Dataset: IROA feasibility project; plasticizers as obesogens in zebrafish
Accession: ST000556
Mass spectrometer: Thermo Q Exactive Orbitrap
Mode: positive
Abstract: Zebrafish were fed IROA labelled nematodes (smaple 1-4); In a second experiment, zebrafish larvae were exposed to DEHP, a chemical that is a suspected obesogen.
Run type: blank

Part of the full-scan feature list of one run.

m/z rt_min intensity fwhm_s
310.200 14.73 3.4e4 3
317.115 14.73 3.2e4 3
358.201 14.73 2.2e4 3
324.217 14.73 5.6e4 3
289.236 14.73 2.1e4 3
71.085 14.73 1.6e4 3
135.101 14.74 2.7e4 3
292.283 14.74 2.2e4 3
117.091 14.74 1.7e4 3
363.309 14.75 7.4e4 3
385.290 14.75 7.1e4 3
90.507 14.75 3.4e4 2
145.101 14.75 1.6e4 4
228.269 14.76 8.4e4 5
85.076 14.76 5.6e4 1
84.058 14.76 4.1e4 2
422.357 14.77 2.0e4 7
570.457 14.78 4.0e4 6
434.467 14.78 2.5e4 5
855.206 14.79 2.2e4 24
421.352 14.79 7.5e4 6
213.185 14.79 4.4e4 4
71.085 14.79 2.0e4 4
120.025 14.79 1.9e4 21
187.169 14.80 3.0e4 9
83.056 14.80 1.8e4 2
271.227 14.81 3.1e4 3
111.080 14.81 1.6e4 4
501.087 14.82 3.0e4 3
81.521 14.82 6.7e4 3
224.063 14.82 6.5e4 2
494.174 14.82 6.4e4 3
508.188 14.82 4.3e4 2
225.060 14.82 4.3e4 2
281.049 14.82 2.9e4 2
168.054 14.82 2.7e4 3
449.115 14.82 2.2e4 3
150.044 14.82 2.0e4 2
169.052 14.82 1.9e4 3
129.091 14.82 1.8e4 10
